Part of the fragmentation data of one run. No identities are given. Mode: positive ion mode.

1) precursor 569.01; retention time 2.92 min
Major, over 50% at m/z 388.9464.
Moderate, 10 to 50% at m/z 92.0391 164.9192 225.0334 329.0825 348.9554 349.1093 365.1047 366.9654 391.0204 455.1070.
Minor, up to 10% at m/z 370.9379 379.1192 509.1445.

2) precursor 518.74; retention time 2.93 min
Major, over 50% at m/z 320.9559 338.9654.
Moderate, 10 to 50% at m/z 160.0970 164.9188 167.0548 277.0878 299.0602 385.0396 403.0512.
Minor, up to 10% at m/z 225.0342 300.0626 344.9744 348.9570 421.0620.

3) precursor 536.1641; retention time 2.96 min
Major, over 50% at m/z 299.0607 320.9549 338.9652.
Moderate, 10 to 50% at m/z 164.9193 167.0544 277.0874 300.0606 339.0638 344.9745 354.9395 357.0147 357.0739 375.0250 415.0370.

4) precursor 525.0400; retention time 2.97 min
Major, over 50% at m/z 164.9197.
Moderate, 10 to 50% at m/z 164.9299 225.0327 302.0174 344.9832 346.0076 347.0926.
Minor, up to 10% at m/z 127.0975 296.8639 329.0817 349.1076 385.0372 391.0190 393.0328.

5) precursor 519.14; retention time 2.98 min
Major, over 50% at m/z 299.0605 320.9555 338.9654.
Moderate, 10 to 50% at m/z 91.0573 127.0975 163.0590 164.9188 167.0546 277.0880 300.0618 344.9748 359.0276 385.0413 403.0505.

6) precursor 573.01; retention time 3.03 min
Major, over 50% at m/z 338.9654.
Moderate, 10 to 50% at m/z 92.0390 159.0622 160.0865 207.0224 320.9555 339.9699 392.9415.
Minor, up to 10% at m/z 87.0444 164.9191 203.0511 288.9946 452.9041 465.1827.

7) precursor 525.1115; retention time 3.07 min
Major, over 50% at m/z 157.0166 219.0166 237.0269 327.0370 363.0633.
Moderate, 10 to 50% at m/z 85.0512 164.9191 175.0277 201.0058 342.9398 345.0474 360.9509 362.9670 364.9186.

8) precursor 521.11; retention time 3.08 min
Major, over 50% at m/z 385.0400.
Moderate, 10 to 50% at m/z 85.0512 164.9195 167.0547 185.0414 240.9983 299.0602 342.9390 358.9942 360.9488 375.0241 386.0439.
Minor, up to 10% at m/z 340.9572 358.9186.

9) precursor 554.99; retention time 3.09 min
Major, over 50% at m/z 159.0622 392.9434.
Moderate, 10 to 50% at m/z 85.0511 164.9199 296.8625 320.9543 338.9658 360.9458 365.1030 391.0208 393.0243 407.0217 419.0161 440.9048.

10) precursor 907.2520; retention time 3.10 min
Major, over 50% at m/z 527.1566.
Moderate, 10 to 50% at m/z 185.0410 203.0517 528.1593.
Minor, up to 10% at m/z 92.0457 127.0388 129.0539 145.0490 163.0593 227.0296 305.0848 365.1009 371.2848 717.2034.

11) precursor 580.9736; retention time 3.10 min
Major, over 50% at m/z 320.9549.
Moderate, 10 to 50% at m/z 185.0412 298.9752 338.9650 419.0134 579.1523.
Minor, up to 10% at m/z 164.9200 318.9761 321.9578 347.0922 399.0866 401.0067 418.9212 445.0302.

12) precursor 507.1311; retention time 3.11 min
Major, over 50% at m/z 507.1298.
Moderate, 10 to 50% at m/z 164.9185 302.0184 342.9374 363.0892.
Minor, up to 10% at m/z 85.0513 112.0507 207.0231 240.9991 270.9846 329.0826 346.0094 347.0934 361.0725.

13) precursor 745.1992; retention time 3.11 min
Major, over 50% at m/z 365.1037.
Moderate, 10 to 50% at m/z 127.0384 185.0411 203.0517 366.1053 541.1754 555.1472.
Minor, up to 10% at m/z 92.0465 145.0490 207.0229 270.9839 361.1099 379.0818 556.1575.

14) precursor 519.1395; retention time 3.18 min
Major, over 50% at m/z 299.0601.
Moderate, 10 to 50% at m/z 80.9480 91.0575 167.0546 266.0737 270.9850 277.0886 300.0616 320.9573 344.9753 354.9348 357.0151 375.0244 384.9203.

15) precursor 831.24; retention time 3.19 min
Major, over 50% at m/z 145.0490.
Moderate, 10 to 50% at m/z 85.0288 127.0388 163.0595 325.1128.
Minor, up to 10% at m/z 69.0344 80.9484 92.0396 97.0284 146.0525 409.0240 510.1559 831.2286.

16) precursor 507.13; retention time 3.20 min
Major, over 50% at m/z 266.0741 342.9436.
Moderate, 10 to 50% at m/z 80.9481 82.9452 134.0323 164.9182 164.9314 207.0241 375.0263 391.0603 507.1293.
Minor, up to 10% at m/z 270.9846 394.8475 422.9831.

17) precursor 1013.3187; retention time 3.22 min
Major, over 50% at m/z 1013.3106.
Moderate, 10 to 50% at m/z 92.0396.
Minor, up to 10% at m/z 74.9840 140.8373 207.0222 253.3078 266.0741 547.4341 673.5492 913.0977.

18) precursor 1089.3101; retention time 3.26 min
Major, over 50% at m/z 145.0491 325.1115.
Moderate, 10 to 50% at m/z 85.0286 127.0387 163.0594.
Minor, up to 10% at m/z 97.0281 112.0501 146.0515 289.0918 326.1141 330.0526 525.9019 600.5352 1026.0645.

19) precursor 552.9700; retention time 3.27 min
Major, over 50% at m/z 357.0149 375.0249.
Moderate, 10 to 50% at m/z 274.8980 376.0276 406.8494 432.7979 454.9881.
Minor, up to 10% at m/z 92.0393 358.0196 388.8400 398.0423 410.8208 456.8839 472.8273.

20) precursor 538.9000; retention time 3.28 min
Major, over 50% at m/z 296.8777 342.9362 375.0235.
Moderate, 10 to 50% at m/z 112.0504 278.8641 299.0607 343.0286 357.0144 363.0321 376.8455 398.8170 440.9197.
Minor, up to 10% at m/z 301.0567 320.9613.

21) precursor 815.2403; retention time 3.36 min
Major, over 50% at m/z 815.2393.
Moderate, 10 to 50% at m/z 92.0461 474.8808 509.1482 635.1747.
Minor, up to 10% at m/z 119.9076 145.0487 241.1291 284.8694 329.0829 420.7789 442.7663 613.9917 731.9676.

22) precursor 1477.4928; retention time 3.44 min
Major, over 50% at m/z 145.0489 325.1115.
Moderate, 10 to 50% at m/z 127.0385 163.0593 289.0912.
Minor, up to 10% at m/z 115.1166 145.8844 210.8358 271.0795 315.9794 326.1138 343.7514 927.3611 1469.2466.

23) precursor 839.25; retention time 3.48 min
Major, over 50% at m/z 839.2471.
Moderate, 10 to 50% at m/z 344.0849 425.1106 434.1147 506.1345 515.1410 587.1580 587.6655 596.1725 677.1940 677.6960 749.2148 758.2203 758.7245.

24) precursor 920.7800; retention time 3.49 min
Major, over 50% at m/z 920.7741.
Moderate, 10 to 50% at m/z 325.1114 425.1093 506.1345 587.1655 587.6660 596.1666 668.6925 677.6931 749.2103 758.2173 758.7220 815.2408 839.7412.

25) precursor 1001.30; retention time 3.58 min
Major, over 50% at m/z 1001.2990.
Moderate, 10 to 50% at m/z 325.1120 425.1114 506.1399 587.1617 668.1901 668.6953 677.1993 749.2163 758.2202 830.2462 839.2468 839.7482 920.2737.

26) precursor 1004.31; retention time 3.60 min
Major, over 50% at m/z 1004.3066.
Moderate, 10 to 50% at m/z 1002.2916.
Minor, up to 10% at m/z 148.9208 162.0759 163.0600 167.0854 325.1111 379.3824 380.1803 669.0444 678.2006 758.7263 1002.8090.

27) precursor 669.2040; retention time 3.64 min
Major, over 50% at m/z 473.1248.
Moderate, 10 to 50% at m/z 344.0850 345.0919 425.1101 426.1191 474.1289 506.1343 507.1429 525.1399 587.1634 587.6621 588.1652 588.6725.
Minor, up to 10% at m/z 97.0285.

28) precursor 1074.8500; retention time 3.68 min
Major, over 50% at m/z 325.1120.
Moderate, 10 to 50% at m/z 347.0923 509.1435 671.1984 833.2474 879.7227 1073.2184.
Minor, up to 10% at m/z 149.9340 163.0587 191.8046 326.1143 385.2230 502.0782 510.1488.

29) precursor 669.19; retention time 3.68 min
Major, over 50% at m/z 473.1236 669.1826.
Moderate, 10 to 50% at m/z 85.0592 107.0408 474.1282 525.1396.
Minor, up to 10% at m/z 85.0287 91.0390 263.0576 344.0865 345.0908 425.1097 491.1334 506.1343.

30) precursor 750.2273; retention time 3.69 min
Major, over 50% at m/z 750.2225.
Moderate, 10 to 50% at m/z 425.1113 426.1182 506.1384 507.1428 588.1711 668.1868 669.1900 671.1954.
Minor, up to 10% at m/z 107.0407 344.0864 587.1659 588.6749 668.6888.

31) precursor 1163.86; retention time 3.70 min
Major, over 50% at m/z 1163.8508.
Moderate, 10 to 50% at m/z 325.1113 506.1360 668.1853 668.6896 749.2244 758.2181 830.2449 839.2441 911.7658 920.2738 920.7726 1001.3033 1001.8039.

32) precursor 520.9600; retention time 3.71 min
Major, over 50% at m/z 85.0590 436.9041.
Moderate, 10 to 50% at m/z 107.0409 167.0544 270.9835 299.0600 300.0611 340.9459 370.8647 371.9250 384.9403 386.9388 437.9021 454.9148.

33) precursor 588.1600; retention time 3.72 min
Major, over 50% at m/z 486.9771.
Moderate, 10 to 50% at m/z 85.0591 361.1092 376.0107 417.0951 487.9797 498.1221 522.8987.
Minor, up to 10% at m/z 112.0505 250.0787 410.1049 432.0997 504.8858 509.1444.

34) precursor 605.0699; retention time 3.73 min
Major, over 50% at m/z 85.0591 436.9055.
Moderate, 10 to 50% at m/z 107.0407 112.0504 386.8488 454.9164.
Minor, up to 10% at m/z 134.0322 250.0767 282.9773 319.8287 445.0324 461.0178.

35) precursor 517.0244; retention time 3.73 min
Major, over 50% at m/z 367.0292 384.9407.
Moderate, 10 to 50% at m/z 85.0591 107.0409 112.0504 270.9847 346.8969 349.0180 364.9081 365.9089 366.9370 368.0298 402.9519 450.8413.

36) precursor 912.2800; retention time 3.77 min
Major, over 50% at m/z 127.0387 145.0487 653.1833 767.1243.
Moderate, 10 to 50% at m/z 163.0592 329.0810 425.1117 507.0930 651.1428 668.6919 669.1561 749.2205 750.2185 831.2247.

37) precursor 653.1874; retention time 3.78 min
Major, over 50% at m/z 653.1866.
Moderate, 10 to 50% at m/z 473.1242 509.1454.
Minor, up to 10% at m/z 138.0543 162.0756 168.0647 180.0858 186.0751 276.1066 326.0757 329.0830 349.0713 474.1268 510.1484.

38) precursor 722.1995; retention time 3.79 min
Major, over 50% at m/z 326.0742.
Moderate, 10 to 50% at m/z 416.1056 479.1214 569.1529 569.6544 632.1678 722.1979.
Minor, up to 10% at m/z 263.0587 327.0766 398.0952 480.1245 570.1567 632.6699 641.1736.

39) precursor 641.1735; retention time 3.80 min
Major, over 50% at m/z 326.0742 398.0951.
Moderate, 10 to 50% at m/z 263.0588 399.0976 416.1056 479.1216 488.1266 551.1423 569.1528 641.1729.
Minor, up to 10% at m/z 127.0386 254.0536 327.0765 551.6440.

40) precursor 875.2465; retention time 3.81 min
Major, over 50% at m/z 326.0741 479.1213 569.1528 632.1682 722.1994 875.2468.
Moderate, 10 to 50% at m/z 276.1065 416.1056 569.6547 632.6698 633.1713 722.7005 723.2024 785.2142.

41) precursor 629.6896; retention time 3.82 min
Major, over 50% at m/z 127.0386 145.0490 629.6891.
Moderate, 10 to 50% at m/z 97.0285 163.0593 204.0858 253.0693 271.0800 307.1010 314.0745 416.1147 482.2230 548.6634 620.6847.

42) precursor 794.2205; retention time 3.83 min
Major, over 50% at m/z 326.0740 398.0949 416.1055 479.1211 551.1423 569.1526 794.2203.
Moderate, 10 to 50% at m/z 127.0386 551.6437 569.6541 632.1674 704.1885 704.6900 722.1992.

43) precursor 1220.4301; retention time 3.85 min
Major, over 50% at m/z 204.0858.
Moderate, 10 to 50% at m/z 97.0284 127.0383 138.0544 145.0488 163.0596 168.0650 186.0751 336.1256 350.1431.
Minor, up to 10% at m/z 85.0287 126.0541 205.0887 1151.3105.

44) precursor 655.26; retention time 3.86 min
Major, over 50% at m/z 653.1868.
Moderate, 10 to 50% at m/z 138.0542 162.0753 168.0649 180.0857 186.0753 274.0902 276.1063 326.0747 437.1739 473.1219.
Minor, up to 10% at m/z 127.0387 256.0807 349.0699.

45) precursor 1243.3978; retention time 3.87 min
Major, over 50% at m/z 127.0386 145.0489 307.1008.
Moderate, 10 to 50% at m/z 97.0285 163.0600 253.0692 271.0807 289.0921.
Minor, up to 10% at m/z 128.0420 241.0697 329.0815 385.1106 509.1461 635.1782.

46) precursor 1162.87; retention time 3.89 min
Major, over 50% at m/z 253.0695 307.1009.
Moderate, 10 to 50% at m/z 229.0686 241.0696 271.0802 289.0907 308.1040 415.1223 433.1328 451.1445.
Minor, up to 10% at m/z 163.0598 254.0738 385.1093 469.1500.

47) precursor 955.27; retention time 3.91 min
Major, over 50% at m/z 145.0489 326.0748 479.1214 551.1389 632.1650 632.6706 785.2108 785.7099 857.2300.
Moderate, 10 to 50% at m/z 253.0697 307.1010 651.1442 704.1838 857.7361.

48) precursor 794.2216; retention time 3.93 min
Major, over 50% at m/z 326.0741 398.0950 416.1053 479.1213 551.1422 569.1526 794.2200.
Moderate, 10 to 50% at m/z 551.6439 569.6538 570.1553 632.1682 704.1885 704.6891 722.1994.

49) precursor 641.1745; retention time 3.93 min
Major, over 50% at m/z 326.0741 398.0950.
Moderate, 10 to 50% at m/z 263.0586 416.1057 479.1214 551.1428 569.1514 641.1722.
Minor, up to 10% at m/z 127.0389 254.0541 399.0974 488.1235 551.6452 569.6550.

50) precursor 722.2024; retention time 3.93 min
Major, over 50% at m/z 326.0744.
Moderate, 10 to 50% at m/z 127.0386 416.1060 479.1213 569.1542 632.1675 722.2009.
Minor, up to 10% at m/z 145.0490 327.0772 398.0943 480.1234 560.1469 569.6531 632.6692.

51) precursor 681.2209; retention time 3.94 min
Major, over 50% at m/z 523.1613 681.2177.
Moderate, 10 to 50% at m/z 524.1636.
Minor, up to 10% at m/z 69.0341 81.0340 97.0285 145.0497 263.0592 281.0179 326.0744 332.8107 480.8619 521.1465 635.2265.

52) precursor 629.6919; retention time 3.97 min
Major, over 50% at m/z 127.0387 145.0490 629.6887.
Moderate, 10 to 50% at m/z 97.0285 163.0592 204.0852 253.0701 307.1007 326.0745.
Minor, up to 10% at m/z 138.0542 159.0637 289.0902 314.0737 518.6584.

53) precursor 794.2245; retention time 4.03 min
Major, over 50% at m/z 326.0743 398.0948 416.1050 479.1212 569.1533 794.2203.
Moderate, 10 to 50% at m/z 127.0387 145.0494 551.1414 551.6440 569.6502 704.1916 704.6923 722.2022.

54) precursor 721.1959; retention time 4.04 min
Major, over 50% at m/z 127.0387 145.0491 326.0740 398.0955 479.1213 685.1461.
Moderate, 10 to 50% at m/z 407.1001 415.0978 551.1415 551.6450 560.1482 632.1679 632.6659 686.1520.

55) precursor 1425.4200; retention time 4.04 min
Major, over 50% at m/z 1425.4119.
Moderate, 10 to 50% at m/z 669.1786 779.2155 975.2773 976.2803 1085.3164 1281.3510.
Minor, up to 10% at m/z 131.0976 155.9122 535.5483 605.7349 635.1729 975.5905 1086.3159.

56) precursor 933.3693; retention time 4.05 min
Major, over 50% at m/z 204.0858.
Moderate, 10 to 50% at m/z 92.0390 127.0386 138.0543 168.0648 186.0755 276.1062.
Minor, up to 10% at m/z 126.0548 145.0495 156.1113 162.0760 180.0852 222.0960 673.9949.

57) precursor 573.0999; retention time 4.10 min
Major, over 50% at m/z 329.0275 347.0381 395.0490 413.0598.
Moderate, 10 to 50% at m/z 113.0343 214.9968 229.0113 241.0121 281.0185 301.0327 319.0432 330.0316 337.0541 396.0522.

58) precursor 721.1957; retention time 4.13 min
Major, over 50% at m/z 326.0740 479.1223.
Moderate, 10 to 50% at m/z 113.0344 127.0387 145.0488 173.0439 363.0589 398.0968 407.0997 551.6434 560.1467 632.1668 685.1476.
Minor, up to 10% at m/z 632.6657.

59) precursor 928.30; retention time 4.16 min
Major, over 50% at m/z 145.0489 253.0692 307.1007.
Moderate, 10 to 50% at m/z 163.0601 229.0697 241.0698 271.0801 289.0896 308.1045 385.1146 433.1336.
Minor, up to 10% at m/z 326.0742 415.1222 451.1420.

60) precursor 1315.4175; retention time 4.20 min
Major, over 50% at m/z 307.1010.
Moderate, 10 to 50% at m/z 241.0700 253.0695 271.0801 289.0904 308.1037 415.1234 433.1331 451.1439 613.1937.
Minor, up to 10% at m/z 229.0700 254.0737 385.1096 469.1548.

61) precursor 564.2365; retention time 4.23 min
Major, over 50% at m/z 407.1506 428.8519.
Moderate, 10 to 50% at m/z 408.1533 446.8595.
Minor, up to 10% at m/z 81.0337 102.0551 136.0614 244.8946 309.8706 318.8054 326.0766 408.9139 429.8498 435.0076.

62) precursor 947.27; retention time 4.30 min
Major, over 50% at m/z 326.0743 479.1215 569.1541 722.1992 722.7010 947.2673.
Moderate, 10 to 50% at m/z 398.0934 416.1057 551.1424 632.1670 704.1895 704.6941 922.2551 922.7604.

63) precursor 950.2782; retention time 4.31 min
Major, over 50% at m/z 950.2721.
Moderate, 10 to 50% at m/z 145.0492 349.0689 911.2653 911.7607.
Minor, up to 10% at m/z 326.0740 398.0954 473.1251 511.1236 651.1456 815.2415 860.7436 912.2635 930.7399.

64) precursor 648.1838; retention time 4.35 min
Major, over 50% at m/z 127.0387 326.0747 333.0826 405.1046.
Moderate, 10 to 50% at m/z 145.0489 398.0945 416.1060 486.1292 495.1359 525.1092 558.1537 648.1829.
Minor, up to 10% at m/z 163.0591 406.1071.

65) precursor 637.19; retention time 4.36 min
Major, over 50% at m/z 637.1926.
Moderate, 10 to 50% at m/z 92.0462 446.9145 457.1275.
Minor, up to 10% at m/z 90.0800 183.8868 201.7885 494.8169 506.8968 508.2261.

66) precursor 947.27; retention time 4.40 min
Major, over 50% at m/z 326.0746 416.1043 479.1217 551.1422 569.1522 632.1693 722.1984 922.7612 947.2634.
Moderate, 10 to 50% at m/z 398.0942 632.6736 704.1882 722.7012 857.2310.

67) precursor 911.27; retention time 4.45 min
Major, over 50% at m/z 911.2675.
Moderate, 10 to 50% at m/z 830.2446 830.7427.
Minor, up to 10% at m/z 127.0391 145.0490 425.1098 506.1361 587.1637 587.6653 668.1898 749.2149 749.7170 831.2359 893.2126.

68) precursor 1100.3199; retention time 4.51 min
Major, over 50% at m/z 326.0737 479.1211 569.1522 632.1682 704.1894 722.1982 857.2354 875.2482 1100.3202.
Moderate, 10 to 50% at m/z 551.1418 632.6688 722.7016 857.7331 875.7469.

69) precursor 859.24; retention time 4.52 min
Major, over 50% at m/z 127.0393 326.0731 398.0948 479.1219 551.1447 632.1667 632.6707 704.1893 704.6927.
Moderate, 10 to 50% at m/z 145.0494 400.0933 407.1019 481.1208 551.6473.

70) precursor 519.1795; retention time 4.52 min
Major, over 50% at m/z 299.0604 519.1766.
Moderate, 10 to 50% at m/z 81.0335 92.0391 167.0549 300.0602 316.0983 447.1551.
Minor, up to 10% at m/z 91.0575 107.9668 226.0676 344.9734 359.0237 494.8194.

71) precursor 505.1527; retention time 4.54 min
Major, over 50% at m/z 347.0930 505.1504.
Moderate, 10 to 50% at m/z 348.0969 428.8509 446.8630.
Minor, up to 10% at m/z 92.0462 203.0517 361.1096 368.8866 407.1504 410.8405 429.8533 447.8622 464.8716.

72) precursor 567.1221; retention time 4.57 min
Major, over 50% at m/z 377.0739.
Moderate, 10 to 50% at m/z 227.0216 257.0318 287.0429 347.0646 378.0759 395.0852 428.8513 446.8615 521.1144.
Minor, up to 10% at m/z 237.0269 317.0527 381.0688 407.1502.

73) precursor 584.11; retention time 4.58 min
Major, over 50% at m/z 426.0536.
Moderate, 10 to 50% at m/z 97.0285 136.0616 326.0741 407.1483 427.0563 509.9602.
Minor, up to 10% at m/z 85.0286 158.9957 219.0163 254.0531 282.0113 303.0360 381.0698.

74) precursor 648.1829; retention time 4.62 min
Major, over 50% at m/z 97.0286 326.0745.
Moderate, 10 to 50% at m/z 109.0284 127.0386 136.0616 254.0538 263.0585 333.0826 363.0582 416.1061 479.1207 525.1093 569.1519 569.6547.

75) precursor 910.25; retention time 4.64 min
Major, over 50% at m/z 326.0752 398.0950 416.1055 479.1219 551.1438 569.1532.
Moderate, 10 to 50% at m/z 127.0387 145.0487 514.1231 632.1652 641.1710 641.6741 651.1440 830.2369.

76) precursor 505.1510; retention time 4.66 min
Major, over 50% at m/z 81.0339 347.0935 428.8514 446.8624 505.1511.
Moderate, 10 to 50% at m/z 136.0615 205.0810 348.0962 368.8849 410.8428 429.8506.
Minor, up to 10% at m/z 331.1224 447.8615 464.8739.

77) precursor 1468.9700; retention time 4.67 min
Major, over 50% at m/z 307.1009.
Moderate, 10 to 50% at m/z 241.0694 253.0695 271.0802 289.0905 385.1111 415.1226 433.1316 451.1416 613.1955.
Minor, up to 10% at m/z 254.0728 308.1035 397.1121 469.1530.

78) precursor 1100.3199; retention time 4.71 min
Major, over 50% at m/z 326.0741 479.1214 632.1683 704.1890 722.1995 875.2477 1100.3165.
Moderate, 10 to 50% at m/z 551.1417 569.1530 632.6693 722.7009 857.2357 857.7368 875.7489.

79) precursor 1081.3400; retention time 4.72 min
Major, over 50% at m/z 253.0702 307.1011.
Moderate, 10 to 50% at m/z 241.0691 271.0800 289.0905 308.1026 326.0735 451.1393 609.1329.
Minor, up to 10% at m/z 254.0715 385.1127 651.1388 711.1552 785.7183.

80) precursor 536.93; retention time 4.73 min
Major, over 50% at m/z 299.0602 428.8514 446.8613.
Moderate, 10 to 50% at m/z 81.0337 92.0389 167.0549 300.0606 301.0579 359.0259 368.8848 415.0363 464.8723.
Minor, up to 10% at m/z 344.9739 429.8472.

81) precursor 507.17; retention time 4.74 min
Major, over 50% at m/z 428.8529 446.8636.
Moderate, 10 to 50% at m/z 81.0341 334.1954 347.0963 429.8522 430.8502 438.8506 448.8588 456.8611 466.8423 484.8542 489.1564 507.1679.

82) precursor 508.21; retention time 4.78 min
Major, over 50% at m/z 368.8849 390.9235.
Moderate, 10 to 50% at m/z 334.1954 350.8736 372.9124 386.8953 408.9337 450.8898 468.9004 508.2127.
Minor, up to 10% at m/z 391.9009 432.8814 456.8577 466.8403.

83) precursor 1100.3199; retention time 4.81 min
Major, over 50% at m/z 479.1220 722.1956 875.7452 1100.3176.
Moderate, 10 to 50% at m/z 326.0734 551.1415 569.1528 632.1696 704.1902 722.7014 785.7107 857.2393 875.2467 1010.7747.

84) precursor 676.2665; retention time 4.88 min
Major, over 50% at m/z 138.0544 168.0648 186.0753 204.0858 276.1065.
Moderate, 10 to 50% at m/z 126.0545 127.0386 144.0655 162.0754 180.0855 277.1103 326.0746 437.1733.
Minor, up to 10% at m/z 145.0488.

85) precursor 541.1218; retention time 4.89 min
Major, over 50% at m/z 428.8505 541.1177.
Moderate, 10 to 50% at m/z 86.0603 429.8506 430.8475 446.8629 447.8622 448.8584.
Minor, up to 10% at m/z 368.8846 452.8265 463.2697 464.8794 466.8176 472.8376.

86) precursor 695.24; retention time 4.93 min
Major, over 50% at m/z 138.0545 168.0647 186.0749 204.0858.
Moderate, 10 to 50% at m/z 152.0564 162.0760 276.1070 475.1221 493.1328 575.9439.
Minor, up to 10% at m/z 107.9670 126.0549 144.0651 651.6648.

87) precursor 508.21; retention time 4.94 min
Major, over 50% at m/z 508.2107.
Moderate, 10 to 50% at m/z 72.0813 334.1958 368.8848 390.9214 428.8497 429.8489 430.8471 438.8439 448.8445 456.8582 466.8406 468.9054 484.8523.

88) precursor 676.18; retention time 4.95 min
Major, over 50% at m/z 138.0543 162.0753 168.0647 186.0751 204.0857 276.1062.
Moderate, 10 to 50% at m/z 126.0547 144.0649 180.0856 277.1092 437.1750.
Minor, up to 10% at m/z 139.0581 205.0895 326.0736.

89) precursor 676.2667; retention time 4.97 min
Major, over 50% at m/z 138.0544 168.0648 186.0754 204.0858 276.1065.
Moderate, 10 to 50% at m/z 126.0546 144.0650 152.0564 162.0754 180.0858 437.1748.
Minor, up to 10% at m/z 139.0579 205.0896 277.1095.

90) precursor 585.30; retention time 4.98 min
Major, over 50% at m/z 358.1707.
Moderate, 10 to 50% at m/z 152.0565 306.0782 327.1275 359.1730.
Minor, up to 10% at m/z 92.0471 228.1333 452.8283 454.8342 480.8342 494.8033 522.7875 526.8028 545.7731.

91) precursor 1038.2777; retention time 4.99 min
Major, over 50% at m/z 1038.2803.
Moderate, 10 to 50% at m/z 306.0789 363.0892 685.1479.
Minor, up to 10% at m/z 152.0563 162.1857 174.0385 330.2805 473.1233 482.6802 779.2220 820.7984 835.4670.

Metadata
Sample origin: Nostoc punctiforme
Mass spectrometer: Q Exactive
Preparation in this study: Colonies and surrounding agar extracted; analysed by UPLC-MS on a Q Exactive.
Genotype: pks2 knockout
Extract: agar surrounding colonies
Strain: ATCC 29133 (PCC 73102)
Project: Nostoc punctiforme ATCC 29133
